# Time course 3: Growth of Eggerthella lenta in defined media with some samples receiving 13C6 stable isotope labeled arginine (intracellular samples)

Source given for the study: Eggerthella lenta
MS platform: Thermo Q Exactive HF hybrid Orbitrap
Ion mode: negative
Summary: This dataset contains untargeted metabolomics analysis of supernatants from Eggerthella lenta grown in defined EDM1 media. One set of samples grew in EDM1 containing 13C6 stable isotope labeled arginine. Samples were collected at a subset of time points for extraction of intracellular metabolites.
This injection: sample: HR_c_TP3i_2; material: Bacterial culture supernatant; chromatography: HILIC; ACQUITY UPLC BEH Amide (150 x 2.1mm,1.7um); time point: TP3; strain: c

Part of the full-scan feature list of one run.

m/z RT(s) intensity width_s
388.8419 291 3.7e4 67
190.8817 291 3.1e4 5
112.9638 291 2.6e4 7
222.9135 291 2.4e4 37
214.8242 291 2.4e4 7
403.8318 291 2.2e4 43
146.9070 291 2.1e4 7
334.8638 291 2.1e4 54
302.0661 291 1.7e4 8
109.0295 292 3.8e4 121
260.9164 292 1.4e4 51
102.0197 293 1.0e5 13
145.9418 293 9.9e4 74
359.1252 293 3.2e4 4
155.8742 293 2.1e4 54
61.0102 293 1.7e4 52
101.9519 293 1.6e4 78
114.9899 293 1.3e4 55
146.9414 294 2.4e4 17
113.0085 294 2.2e4 14
100.9535 294 1.9e4 69
163.9083 294 1.3e4 40
191.9795 295 1.6e4 4
98.9069 296 3.6e4 126
146.9711 296 2.5e4 26
187.9094 296 2.4e4 28
335.8623 296 2.1e4 64
148.9427 296 1.7e4 23
213.8835 296 6.8e4 66
212.1330 296 2.2e4 39
135.0107 297 7.3e4 16
183.8981 297 2.5e4 66
223.9121 297 1.7e4 28
138.9876 297 1.7e4 41
90.9882 298 5.5e4 16
353.8491 298 3.1e4 60
189.8115 298 1.5e4 18
390.8380 298 1.4e4 25
179.1246 299 6.5e4 55
140.9861 299 5.5e4 23
275.9061 299 3.6e4 111
112.9880 299 3.4e4 16
190.8782 299 2.6e4 14
190.9748 299 2.4e4 5
214.9358 299 2.1e4 5
190.9183 299 2.0e4 18
146.9688 299 1.6e4 11
130.0510 299 1.4e5 11
336.8590 299 1.3e5 80
301.1593 299 3.5e4 11
112.9644 299 2.3e4 7
145.0255 299 2.2e4 4
233.1045 299 1.4e4 39
212.0635 299 1.4e4 32
387.2869 300 2.4e4 5
212.1295 301 1.9e4 5
199.8869 302 7.7e4 110
482.7901 303 2.0e4 50
297.8274 303 1.9e4 29
123.9020 304 4.1e4 73
336.0372 304 3.4e4 5
187.9076 304 2.8e4 30
261.8926 304 2.4e4 11
189.9059 304 1.8e4 33
207.8370 304 1.6e4 21
153.9000 305 7.1e4 79
124.9840 305 5.0e4 5
219.8455 305 3.2e4 54
229.8743 305 2.7e4 75
192.9328 305 2.2e4 63
91.0003 305 1.9e4 6
255.8956 305 1.9e4 6
206.9219 305 1.9e4 52
173.1045 305 1.8e4 32
195.8946 305 1.8e4 53
75.0088 305 7.3e4 6
103.0038 305 5.2e4 6
194.1034 305 2.6e4 6
248.9339 305 2.4e4 7
176.9492 305 2.3e4 6
282.9145 306 1.8e4 5
141.0306 307 3.3e4 57
212.0194 307 2.3e4 23
215.0743 307 1.4e4 23
146.9691 307 1.3e4 8
183.9106 307 1.3e4 4
190.8587 308 3.6e4 83
187.8149 308 2.9e4 17
236.1141 308 2.5e4 4
238.8584 308 2.2e4 19
187.8512 308 1.7e4 14
187.8534 308 1.5e4 6
87.0088 308 7.5e4 14
328.8285 308 1.3e4 27
146.9417 309 1.4e4 5
112.9645 311 1.9e4 10
172.9915 311 1.3e4 4
130.0510 311 1.5e5 5
326.8302 311 2.7e4 64
343.8204 311 1.6e4 36
140.9861 313 5.8e4 12
90.9871 313 5.2e4 4
190.9749 313 1.7e4 11
91.0193 314 5.4e4 15
135.0107 314 5.8e4 24
192.9109 314 2.4e4 60
189.8544 314 2.3e4 8
130.0510 315 1.4e5 7
118.0510 315 1.2e5 77
190.9184 315 1.5e4 4
212.0635 315 1.4e4 82
90.9883 316 5.4e4 5
155.8971 316 2.6e4 47
385.8452 316 1.9e4 31
91.0005 316 1.9e4 7
119.0350 317 5.2e4 12
275.8799 317 3.4e4 62
214.8202 317 2.0e4 38
189.8091 317 1.8e4 16
236.9009 317 1.8e4 57
203.1038 317 3.3e4 65
274.1121 317 2.5e4 8
161.0456 317 2.0e4 71
207.0512 317 1.7e4 46
212.0214 317 1.7e4 16
187.8709 317 1.4e4 11
140.9861 320 5.6e4 8
90.9873 320 5.3e4 11
146.9414 320 1.7e4 6
61.9791 321 4.2e4 14
170.9969 321 4.0e4 5
187.8126 321 2.8e4 20
212.0170 321 2.2e4 18
486.7668 321 1.9e4 67
214.9363 321 1.6e4 13
357.8264 321 1.6e4 15
404.8467 321 1.5e4 36
140.9861 323 5.0e4 3
189.9043 323 1.4e4 17
186.8642 324 2.6e4 45
191.9284 324 2.0e4 27
287.1437 324 1.6e4 11
134.0473 327 8.1e4 83
91.0201 327 5.7e4 4
113.0085 327 2.1e4 13
387.8430 327 2.0e4 36
146.0281 327 1.7e4 8
131.0543 327 1.9e4 48
146.9718 327 1.8e4 12
91.0077 328 2.1e4 4
187.8721 328 1.5e4 4
271.9215 329 1.3e4 86
151.0262 330 4.4e4 4
148.9392 330 1.3e4 14
90.9878 332 5.6e4 12
340.8359 332 5.2e4 111
61.9792 332 4.7e4 16
248.0802 332 2.6e4 9
112.9636 332 2.4e4 8
91.0070 332 2.2e4 27
146.9687 332 1.9e4 22
146.9326 332 1.8e4 27
497.1681 332 1.7e4 8
146.9059 332 1.5e4 44
130.0510 333 1.3e5 14
175.9813 333 1.1e5 34
240.9110 333 6.3e4 121
425.8139 333 1.4e4 34
92.9200 334 2.4e4 37
146.9718 334 1.8e4 15
190.9790 335 1.4e4 4
146.0281 336 3.1e4 24
74.0248 336 1.4e4 14
187.8711 336 1.3e4 10
90.9886 337 3.9e4 11
112.9647 337 1.5e4 5
386.8416 339 1.1e5 114
101.9809 340 2.5e4 60
185.9495 341 1.6e4 49
113.0087 342 1.8e4 8
283.1873 342 2.6e4 4
358.8468 342 1.3e4 17
89.0245 343 1.7e5 7
84.0091 343 4.3e4 52
189.8093 343 1.8e4 36
364.8728 343 1.6e4 48
116.9960 343 1.3e4 27
148.0438 344 3.5e4 106
254.1109 344 1.6e4 34
91.0203 345 5.0e4 5
187.9104 345 2.4e4 22
190.9787 345 1.5e4 19
187.8509 345 1.4e4 8
366.0318 346 3.5e4 4
283.0971 346 3.2e4 4
305.0791 346 2.7e4 4
165.8918 346 2.4e4 30
288.0889 346 2.3e4 3
167.8890 346 1.7e4 32
189.8121 346 1.3e4 5
